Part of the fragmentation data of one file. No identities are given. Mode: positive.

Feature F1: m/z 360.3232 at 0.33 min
strong (>30%): 214.140 341.283 342.171 343.205
medium (5-30%): 156.142 207.103 213.174 223.124 230.171 232.095 269.205 271.312 292.016 324.882 331.682 344.170 347.776 352.137

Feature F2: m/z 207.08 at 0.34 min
strong (>30%): 123.052 189.094 190.133
medium (5-30%): 122.115 162.127 162.801 171.224 178.975 188.062 191.053 201.110
weak (<5%): 79.024 105.089 147.031 149.076 163.845 186.153 196.960

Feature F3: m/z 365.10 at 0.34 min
strong (>30%): 203.212 305.123 347.193
medium (5-30%): 185.153 246.055 273.938 275.081 276.165 306.188 320.100 348.134
weak (<5%): 156.066 204.119 230.189 245.096 298.161 326.916 335.332

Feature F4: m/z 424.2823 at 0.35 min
strong (>30%): 237.109 266.198 405.238 406.240
medium (5-30%): 180.192 265.152 282.274 289.046 310.218 334.214 365.229 377.265 378.208 379.218 407.244 414.184 415.031 416.011

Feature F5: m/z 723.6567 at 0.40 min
strong (>30%): 576.119 577.287 678.268 704.467 705.210 706.133 707.142
medium (5-30%): 381.236 560.962 595.191 623.504 650.127 662.470 677.093 687.016 699.808 700.644 708.157

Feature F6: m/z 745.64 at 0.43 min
strong (>30%): 612.104 677.150 701.463 727.005 727.952
medium (5-30%): 474.087 631.522 633.929 642.903 668.844 673.842 686.224 698.607 700.067 708.567 714.134 729.032 735.951

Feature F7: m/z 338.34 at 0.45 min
strong (>30%): 303.337 321.346
medium (5-30%): 163.130 177.227 191.184 226.193 254.259 268.219
weak (<5%): 121.108 123.116 142.146 156.128 209.165 219.097 247.165 281.914 319.189 322.376

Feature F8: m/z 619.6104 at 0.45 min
strong (>30%): 600.232 601.288 602.345
medium (5-30%): 471.410 472.154 482.865 499.445 534.865 551.060 552.066 559.374 560.399 573.048 574.070 575.399 584.283 607.886 610.107

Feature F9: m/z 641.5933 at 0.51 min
strong (>30%): 551.637 572.968 573.999 594.890 596.005 623.069 624.205
medium (5-30%): 473.203 504.791 528.290 551.020 552.681 553.984 572.076 582.451 604.992 622.172 631.423

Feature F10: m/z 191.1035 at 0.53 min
strong (>30%): 123.081 150.122 173.004 174.061
medium (5-30%): 145.160 147.183 151.134 175.060 181.918
weak (<5%): 106.051 115.154 121.140 133.144 134.034 144.126 162.164 164.187 176.004

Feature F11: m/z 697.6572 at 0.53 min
strong (>30%): 652.931 680.930 682.105
medium (5-30%): 360.300 361.237 562.955 608.209 629.894 630.940 652.058 653.987 655.579 662.526 675.315 676.067 679.932 683.077 691.413

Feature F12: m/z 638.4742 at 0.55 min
strong (>30%): 501.962 569.199 570.016 591.028 591.973 593.088 619.097 620.101 620.992
medium (5-30%): 501.103 546.831 548.062 570.886 577.182 602.099 614.305 621.800 628.549

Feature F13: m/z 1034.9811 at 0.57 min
strong (>30%): 951.181 960.022 967.475 976.690 982.897 988.831 995.648 1000.214 1001.078 1003.963 1005.513 1012.433 1015.588 1016.322 1017.008 1018.652 1022.750 1024.682

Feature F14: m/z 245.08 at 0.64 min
strong (>30%): 199.082 226.214
medium (5-30%): 157.179 175.987 177.097 227.159 239.186
weak (<5%): 171.202 172.135 173.192 175.031 201.199 203.094 204.172 209.149 228.276 236.052

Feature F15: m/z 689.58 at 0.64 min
strong (>30%): 509.212 527.300 629.281 671.546
medium (5-30%): 347.297 365.144 467.339 510.153 528.255 569.248 599.211 621.019 630.273 641.968 642.807 665.621 670.023 670.737

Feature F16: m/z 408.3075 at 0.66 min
strong (>30%): 221.143 249.206 250.208 266.212 362.348 389.188 390.160
medium (5-30%): 220.192 248.258 267.274 294.175 334.314 339.213 341.090 349.281 361.227 363.184 391.260

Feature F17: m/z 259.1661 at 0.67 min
strong (>30%): 240.089 241.096
medium (5-30%): 123.083 129.141 185.049 187.077 189.132 190.076 191.114 199.255 212.245 213.207 214.181 215.264 217.118 223.124 242.158 250.113

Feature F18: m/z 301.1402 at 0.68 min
strong (>30%): 232.048 232.979 245.230 282.144 283.113
medium (5-30%): 164.180 198.931 211.269 212.146 213.230 228.156 246.162 255.189 256.856 272.196 273.212 278.211 284.180

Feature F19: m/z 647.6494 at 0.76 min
strong (>30%): 527.429 578.892 600.760 628.415 629.175 630.218
medium (5-30%): 309.282 310.370 338.398 511.026 582.861 601.785 602.583 610.903 612.072 613.397 624.080 637.547

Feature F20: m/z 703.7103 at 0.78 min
strong (>30%): 366.449
medium (5-30%): 337.896 349.362 430.934 566.720 634.771 635.830 656.168 656.878 657.930 670.564 680.088 684.120 684.905 685.860 686.575
weak (<5%): 633.989 638.870

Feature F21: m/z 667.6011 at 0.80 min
strong (>30%): 620.839 648.278 649.019 650.046
medium (5-30%): 329.292 385.409 497.383 498.098 498.954 525.825 526.652 530.940 598.871 599.963 620.060 621.781 632.437 634.746

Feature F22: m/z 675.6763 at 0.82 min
strong (>30%): 319.378 338.357 604.791 626.739 627.813 655.053 655.827 656.663
medium (5-30%): 301.324 335.769 536.864 537.935 605.879 606.930 614.428 649.380 650.033 654.058

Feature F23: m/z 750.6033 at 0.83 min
strong (>30%): 681.920 683.048 703.813 717.128 719.312 727.028 731.145 731.954 732.822 733.716 740.763
medium (5-30%): 613.562 629.173 630.712 631.381 685.865 704.779 715.650

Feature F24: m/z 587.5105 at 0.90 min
strong (>30%): 518.841 540.882 569.030 570.028
medium (5-30%): 360.326 451.047 519.915 527.478 540.243 541.888 550.975 554.389 559.404 563.619 568.183 570.666 571.420 577.536

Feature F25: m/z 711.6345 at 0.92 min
strong (>30%): 664.863 692.078 692.997
medium (5-30%): 373.358 574.983 642.145 642.898 664.134 665.876 674.876 676.597 678.625 687.781 688.684 693.915 694.733 702.582 704.089

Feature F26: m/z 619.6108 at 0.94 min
strong (>30%): 282.341 283.265 338.399 602.816 603.777
medium (5-30%): 322.382 500.429 553.069 574.891 575.965 615.247 615.977
weak (<5%): 552.455 554.012 557.049 577.348 598.136 612.283

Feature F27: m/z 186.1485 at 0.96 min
strong (>30%): 139.066 141.033 144.035 155.134 167.104 168.043 169.074
medium (5-30%): 88.981 112.062 113.036 125.076 130.157 140.008 141.984 143.080 145.054 149.125 157.153

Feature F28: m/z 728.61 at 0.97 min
strong (>30%): 659.947 660.971 681.173 683.092 684.043 696.116 704.579 709.830 710.741 711.513
medium (5-30%): 390.340 392.440 629.921 661.876 663.152 681.821 705.623 706.858

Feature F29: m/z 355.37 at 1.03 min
strong (>30%): 267.048 336.333 337.211
medium (5-30%): 164.978 282.961 284.871 286.093 287.035 295.131 308.242 309.112 310.884 319.344 327.068
weak (<5%): 283.867 318.396 338.315 345.731

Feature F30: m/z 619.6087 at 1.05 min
strong (>30%): 548.829 570.862 598.962 599.937 616.612
medium (5-30%): 280.316 338.394 360.444 481.123 549.940 557.216 571.971 587.245 589.481 593.558 594.579 598.028 600.784

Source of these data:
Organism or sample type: Bacillus
Acquired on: LTQ FT
Study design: Bacterial colonies of many Bacillus and Pseudomonas strains were analysed by nanoDESI MS/MS to build a molecular network of their metabolites. The design compares strains across two genera without treatments.
Run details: material: bacterial colony; method: nanoDESI LTQ FT
Dataset: MS/MS networking guided analysis of molecule and gene cluster families - Figure 1
